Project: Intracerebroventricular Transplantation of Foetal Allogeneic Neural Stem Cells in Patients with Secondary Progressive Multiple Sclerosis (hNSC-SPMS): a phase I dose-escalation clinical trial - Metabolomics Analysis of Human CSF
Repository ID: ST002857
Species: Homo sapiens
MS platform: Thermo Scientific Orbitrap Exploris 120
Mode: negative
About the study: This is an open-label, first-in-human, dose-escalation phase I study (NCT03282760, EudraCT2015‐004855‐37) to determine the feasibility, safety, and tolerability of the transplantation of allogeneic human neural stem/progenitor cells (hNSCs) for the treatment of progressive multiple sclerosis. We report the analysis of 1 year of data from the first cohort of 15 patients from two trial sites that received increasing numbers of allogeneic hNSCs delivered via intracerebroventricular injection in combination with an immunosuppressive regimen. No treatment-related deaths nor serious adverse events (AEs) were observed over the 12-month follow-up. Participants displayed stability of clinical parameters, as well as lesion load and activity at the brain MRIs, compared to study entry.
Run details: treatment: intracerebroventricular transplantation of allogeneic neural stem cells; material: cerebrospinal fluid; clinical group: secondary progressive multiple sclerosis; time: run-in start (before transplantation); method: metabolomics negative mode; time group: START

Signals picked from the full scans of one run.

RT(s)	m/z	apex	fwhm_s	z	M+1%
72	83.025	4.9e5	54	1	4
72	93.021	1.3e5	17	-	-
72	121.030	8.0e4	32	-	-
73	109.041	6.8e4	14	-	-
73	172.994	1.9e5	2	-	-
73	176.981	1.7e5	24	-	-
73	165.075	1.2e5	12	-	-
73	284.029	7.8e4	9	-	-
74	96.960	1.8e5	10	-	-
74	178.978	7.3e4	15	-	-
74	101.024	2.5e5	1	-	-
74	365.032	6.9e4	16	-	-
74	302.027	8.1e4	13	-	-
75	159.015	6.6e5	26	1	13
75	236.992	3.7e5	32	-	-
75	101.024	2.6e5	2	-	-
75	163.840	1.6e5	6	-	-
75	117.929	1.6e5	6	-	-
75	287.011	1.3e5	20	-	-
75	303.024	9.8e4	17	1	12
76	98.025	2.2e5	4	-	-
76	172.994	2.0e5	5	-	-
76	75.009	1.8e5	15	-	-
76	329.022	8.9e4	20	1	32
77	383.030	7.3e4	16	1	29
77	165.837	1.7e5	17	-	-
77	184.010	1.1e5	24	1	17
77	144.999	7.3e4	31	1	19
77	301.027	3.4e5	19	-	-
77	85.004	7.5e4	42	-	-
77	98.025	2.3e5	3	-	-
77	161.013	9.4e4	21	-	-
78	101.024	2.5e5	3	-	-
78	117.929	1.6e5	15	-	-
78	113.036	9.6e4	59	-	-
78	222.977	9.1e4	32	-	-
78	343.037	2.3e5	17	-	-
78	306.083	8.0e4	11	-	-
78	203.030	2.3e5	26	-	-
79	189.007	3.1e5	27	-	-
79	91.022	1.5e5	10	-	-
79	93.021	1.4e5	18	-	-
79	335.975	1.4e5	36	-	-
79	171.103	9.3e4	35	-	-
80	101.024	2.4e5	6	1	4
80	172.994	1.9e5	30	-	-
81	74.025	2.6e5	73	-	-
81	98.025	2.2e5	4	-	-
81	188.013	1.1e5	36	-	-
83	86.025	1.1e5	39	-	-
83	334.977	9.4e4	30	-	-
84	116.973	1.3e5	9	-	-
84	98.025	1.9e5	1	-	-
85	87.009	1.3e5	16	-	-
85	177.968	1.9e5	33	-	-
85	91.022	1.4e5	3	-	-
85	101.024	2.6e5	2	-	-
86	96.960	1.8e5	11	-	-
88	98.025	2.1e5	4	-	-
88	91.022	1.0e5	1	-	-
89	101.024	2.3e5	3	-	-
89	91.022	1.3e5	3	-	-
90	116.973	1.3e5	6	-	-
92	86.025	1.0e5	6	-	-
93	98.025	2.2e5	5	1	6
94	117.929	1.5e5	9	-	-
95	72.009	7.3e4	56	-	-
95	202.987	4.9e5	16	-	-
95	101.024	2.6e5	7	-	-
96	177.968	2.1e5	5	-	-
96	96.960	1.4e5	20	-	-
97	98.025	2.1e5	1	-	-
97	116.973	1.2e5	7	-	-
97	93.021	1.2e5	4	-	-
97	174.993	2.9e5	27	-	-
98	189.007	1.9e5	1	-	-
98	91.022	1.5e5	13	-	-
98	92.928	1.0e5	12	-	-
98	101.024	2.4e5	7	-	-
100	98.025	2.2e5	5	-	-
100	75.009	2.1e5	13	-	-
100	78.919	4.2e5	4	-	-
100	93.021	1.2e5	1	-	-
102	115.051	1.3e5	52	-	-
102	86.025	1.3e5	11	-	-
102	68.014	1.5e5	15	-	-
102	102.957	1.0e5	6	-	-
102	98.025	2.2e5	12	-	-
102	99.006	2.0e5	4	-	-
102	97.041	8.5e4	18	-	-
103	189.007	2.1e5	5	-	-
104	283.029	6.5e5	9	1	9
104	365.032	9.3e4	6	1	17
104	189.007	2.4e5	2	-	-
104	317.977	1.6e5	12	-	-
104	78.919	4.3e5	11	-	-
104	731.317	2.5e5	1	-	-
105	316.979	1.1e5	11	-	-
105	312.823	7.7e4	56	-	-
105	199.007	7.7e4	1	-	-
105	351.016	7.0e4	6	-	-
105	202.029	3.9e5	15	-	-
105	299.006	2.9e5	8	-	-
105	269.013	2.4e5	10	1	15
105	344.999	8.2e4	16	-	-
105	220.960	1.4e5	20	-	-
105	284.991	1.1e5	9	-	-
105	202.987	8.5e5	12	1	6
105	177.968	2.6e5	13	-	-
105	359.015	2.0e5	26	1	16
105	247.119	1.2e5	1	-	-
105	241.083	1.2e5	1	-	-
105	277.060	7.5e4	1	-	-
106	91.022	1.6e5	3	-	-
106	188.972	1.1e5	10	-	-
106	174.955	1.0e5	28	-	-
106	158.939	9.6e4	10	-	-
106	240.969	7.2e4	41	-	-
106	212.002	2.5e5	1	-	-
106	151.043	1.7e5	2	-	-
106	236.977	1.6e5	50	-	-
106	345.094	1.2e5	1	-	-
106	375.166	8.8e4	1	-	-
106	271.070	8.5e4	1	-	-
106	220.996	8.5e4	16	-	-
107	236.971	7.6e5	50	-	-
107	85.030	1.9e5	1	-	-
107	126.905	1.6e5	11	-	-
107	238.969	1.0e5	49	-	-
107	106.041	9.7e4	4	-	-
107	109.041	8.4e4	5	-	-
107	199.098	7.3e4	2	-	-
107	157.087	4.5e5	2	1	11
107	261.134	2.6e5	1	-	-
107	213.964	1.9e5	1	-	-
107	165.837	8.5e4	4	-	-
107	163.840	8.2e4	4	-	-
107	221.958	2.4e5	39	-	-
107	227.041	1.9e5	1	-	-
107	360.239	1.1e5	1	-	-
107	151.040	9.2e4	1	-	-
108	178.067	3.0e5	1	-	-
108	207.012	2.1e5	1	-	-
108	227.075	1.1e5	1	-	-
108	171.048	9.1e4	2	-	-
108	182.009	7.5e4	1	-	-
108	256.155	6.8e4	1	-	-
108	168.989	8.3e5	1	-	-
108	183.005	5.4e5	1	-	-
108	212.979	3.8e5	1	-	-
108	149.010	3.5e5	1	-	-
108	168.020	2.5e5	1	-	-
108	213.026	2.1e5	1	-	-
108	169.087	1.4e5	2	-	-
108	213.015	1.0e5	1	-	-
108	183.103	4.3e5	1	1	13
108	159.103	4.2e5	1	-	-
108	311.666	3.8e5	1	-	-
108	185.075	2.7e5	1	-	-
108	215.129	2.3e5	1	-	-
108	165.056	1.4e5	1	-	-
108	287.150	1.2e5	2	-	-
108	235.979	1.0e5	51	-	-
108	255.124	9.5e4	3	-	-
108	263.628	7.2e4	1	-	-
108	221.082	1.3e6	1	-	-
108	192.083	2.1e5	1	-	-
108	275.150	7.8e4	3	-	-
109	214.145	6.5e5	1	-	-
109	101.024	3.0e5	12	-	-
109	257.139	1.3e5	2	-	-
109	162.020	1.1e5	1	-	-
109	213.113	9.8e4	2	-	-
109	113.024	8.4e4	55	-	-
109	236.096	5.8e5	1	-	-
109	205.072	1.7e5	1	-	-
109	269.140	1.6e5	2	-	-
109	239.129	1.3e5	2	-	-
109	417.213	1.2e5	1	-	-
109	263.060	1.1e5	1	-	-
109	211.098	7.0e4	4	-	-
109	241.073	7.1e5	1	2	31
109	115.076	5.2e5	2	1	7
109	148.040	4.8e5	1	-	-
109	278.995	4.8e5	1	-	-
109	173.118	4.1e5	2	1	8
109	301.166	2.8e5	1	-	-
109	245.139	2.7e5	1	-	-
109	252.106	1.4e5	1	-	-
109	197.082	8.1e4	4	-	-
109	193.087	7.2e4	4	-	-
109	225.008	1.6e6	1	1	4
109	253.145	5.5e5	1	-	-
109	229.145	4.5e5	1	-	-
109	149.061	4.3e5	1	-	-
109	226.007	2.3e5	1	-	-
109	359.171	2.0e5	1	-	-
109	289.166	8.1e4	1	-	-
109	299.186	7.9e4	4	-	-
110	431.229	6.2e5	1	-	-
110	249.078	4.8e5	1	-	-
110	497.167	3.8e5	1	-	-
110	225.113	2.1e5	1	-	-
110	241.144	1.8e5	2	-	-
110	303.145	1.0e5	2	-	-
110	315.181	1.5e6	2	1	16
110	367.158	6.6e5	1	-	-
110	255.088	5.8e5	1	-	-
110	180.056	4.0e5	1	-	-
110	162.046	3.8e5	1	-	-
110	163.025	2.3e5	1	-	-
110	185.082	1.6e5	3	-	-
110	215.033	1.5e5	1	-	-
110	157.069	1.1e5	2	-	-
110	207.103	1.0e5	2	-	-
110	207.051	1.0e5	1	-	-
110	175.080	1.4e5	4	-	-
110	321.068	1.2e5	4	-	-
110	219.088	1.2e5	2	-	-
110	235.101	9.2e4	2	-	-
110	277.075	8.3e4	1	-	-
110	259.119	6.8e4	5	-	-
111	228.041	8.6e5	1	-	-
111	285.134	8.3e5	1	1	15
111	229.038	6.4e5	1	-	-
111	230.140	5.1e5	1	-	-
111	369.174	2.1e5	1	-	-
111	94.981	1.6e5	1	-	-
111	209.082	1.2e5	3	-	-
111	243.160	1.4e6	1	1	12
111	237.044	1.8e5	1	-	-
111	211.061	1.6e5	1	-	-
111	249.153	2.3e5	1	-	-
111	163.076	1.1e5	2	-	-
111	355.018	9.4e4	4	-	-
111	122.025	8.4e4	3	-	-
111	225.008	2.7e5	1	-	-
111	201.113	2.5e5	1	-	-
111	211.134	8.6e4	4	-	-
111	155.083	8.0e4	3	-	-
111	177.095	7.9e4	3	-	-
111	329.161	6.9e4	6	-	-
112	185.118	1.1e6	1	1	8
112	300.043	2.5e5	4	-	-
112	281.088	1.5e5	7	-	-
112	377.022	1.4e5	5	-	-
112	136.863	1.1e5	2	-	-
112	356.016	1.0e5	6	-	-
112	355.029	9.3e4	3	-	-
112	449.150	9.1e4	1	-	-
112	223.101	8.4e4	3	-	-
112	175.062	6.0e5	1	-	-
112	197.118	1.1e5	4	-	-
112	357.155	1.0e5	2	-	-
112	241.108	1.0e5	2	-	-
112	317.161	8.0e4	5	-	-
112	305.161	7.8e4	4	-	-
112	377.076	7.4e4	3	-	-
112	343.140	7.2e4	3	-	-
112	447.134	1.3e6	1	-	-
112	201.150	3.4e5	2	-	-
112	153.056	1.4e5	1	-	-
112	297.134	1.3e5	2	-	-
112	291.145	7.4e4	2	-	-
112	257.176	7.3e4	2	-	-
112	221.067	8.3e5	6	1	10
112	149.010	3.5e5	1	-	-
112	302.073	2.9e5	6	-	-
112	521.137	2.8e5	19	1	41
112	91.022	2.3e5	3	-	-
112	462.116	2.2e5	20	-	-
112	87.009	1.7e5	24	-	-
112	507.122	1.5e5	9	1	39
112	278.051	1.5e5	6	-	-
112	381.047	1.2e5	4	-	-
112	267.160	1.1e5	3	-	-
113	300.098	8.4e5	6	1	21
113	443.142	5.3e5	6	1	24
113	103.040	3.2e5	36	-	-
113	324.179	2.4e5	1	-	-
113	339.003	2.2e5	5	-	-
113	482.261	2.1e5	1	1	32
113	353.032	1.8e5	4	-	-
113	345.050	1.5e5	9	-	-
113	267.073	1.4e5	6	-	-
113	99.020	8.6e4	62	-	-
113	249.116	8.5e4	1	-	-
113	278.153	8.4e4	1	-	-
113	129.092	8.4e5	2	1	8
113	121.030	7.7e5	1	-	-
113	310.164	2.2e5	1	-	-
113	141.092	1.4e5	2	-	-
113	283.155	1.3e5	1	-	-
113	327.164	1.3e5	2	-	-
113	237.117	1.2e5	1	-	-
113	264.158	1.1e5	1	-	-
113	300.135	1.1e5	1	-	-
113	223.101	7.3e4	2	-	-
113	307.104	1.5e6	1	-	-
113	297.075	8.0e5	1	-	-
113	126.965	6.8e5	66	-	-
113	225.008	6.6e5	2	-	-
113	253.144	4.3e5	2	-	-
113	276.054	4.2e5	6	-	-
113	262.098	4.0e5	1	-	-
113	286.083	3.8e5	6	-	-
113	322.119	1.6e5	1	-	-
113	209.155	1.2e5	1	-	-
113	185.100	1.1e5	2	-	-
113	465.162	9.3e4	1	-	-
114	225.150	3.0e5	1	-	-
114	114.020	6.8e4	7	-	-
114	243.160	2.8e5	2	-	-
114	162.020	1.8e5	2	-	-
114	194.906	1.3e5	8	-	-
114	338.060	1.2e5	9	-	-
114	587.308	1.1e5	2	-	-
114	233.046	1.1e5	2	-	-
114	325.166	6.8e4	2	-	-
114	199.134	3.2e5	5	-	-
114	136.017	2.5e5	1	-	-
114	89.024	6.5e5	7	-	-
114	283.104	2.5e5	11	-	-
114	267.124	1.4e5	1	-	-
114	167.037	8.0e4	1	-	-
115	135.045	3.9e5	3	-	-
115	218.082	3.3e5	1	-	-
115	297.065	1.0e5	8	-	-
115	313.129	7.1e4	4	-	-
115	182.989	3.5e5	2	-	-
115	317.197	7.6e4	1	-	-
115	327.145	7.4e4	1	-	-
115	99.045	7.2e4	13	-	-
115	132.868	1.1e6	3	-	-
115	279.013	1.1e6	2	-	-
115	301.006	1.0e6	1	-	-
115	301.060	1.0e6	1	-	-
115	288.044	2.9e5	2	-	-
115	280.012	1.5e5	2	-	-
115	222.067	1.0e5	5	-	-
115	251.129	8.8e4	1	-	-
115	269.212	7.6e4	16	-	-
115	127.001	1.4e6	22	-	-
115	120.032	3.0e5	49	-	-
115	253.093	2.3e5	9	-	-
115	115.040	2.2e5	17	-	-
115	375.024	1.8e5	1	-	-
115	298.046	1.5e5	2	-	-
115	101.061	1.3e5	3	-	-
115	357.014	1.2e5	2	-	-
116	150.009	1.4e6	1	-	-
116	91.022	6.4e5	1	-	-
116	353.014	4.4e5	2	-	-
116	212.046	4.0e5	1	-	-
116	74.991	3.4e5	1	-	-
116	309.138	3.4e5	2	-	-
116	136.863	3.3e5	4	-	-
116	156.991	2.5e5	13	-	-
116	235.119	2.0e5	1	-	-
116	329.197	1.9e5	3	-	-
116	309.153	1.8e5	2	-	-
116	358.993	1.3e5	2	-	-
116	380.033	1.2e5	1	-	-
116	124.040	9.2e4	4	-	-
116	345.172	8.8e4	2	-	-
116	93.001	7.9e4	3	-	-
116	169.034	2.7e5	2	-	-
116	116.972	2.5e5	6	-	-
116	355.011	2.1e5	2	-	-
116	227.202	1.2e5	9	-	-
116	115.004	1.1e5	7	-	-
116	317.037	1.0e5	2	-	-
116	641.091	7.6e4	13	-	-
116	262.098	8.8e5	1	-	-
116	237.062	4.6e5	1	-	-
116	177.041	2.8e5	2	-	-
116	169.087	2.0e5	2	-	-
116	313.114	2.0e5	10	-	-
116	193.087	1.2e5	1	-	-
116	365.140	1.1e5	1	-	-
117	181.036	9.6e5	2	-	-
117	300.026	9.3e5	2	1	8
117	301.006	9.2e5	1	-	-
117	227.041	5.0e5	1	-	-
117	601.323	3.5e5	1	-	-
117	467.123	2.5e5	1	-	-
117	271.155	1.6e5	3	-	-
117	238.098	1.4e5	5	-	-
117	295.086	1.4e5	11	-	-
117	111.045	1.0e5	2	-	-
117	273.075	9.1e4	11	-	-
117	130.931	8.4e4	7	-	-
117	111.020	8.2e4	3	-	-
117	143.108	1.5e6	3	1	12
117	287.044	1.3e6	1	-	-
117	291.016	1.1e6	1	-	-
117	138.020	7.2e5	2	-	-
117	226.007	6.7e5	1	-	-
117	359.065	4.5e5	8	-	-
117	278.015	4.2e5	2	-	-
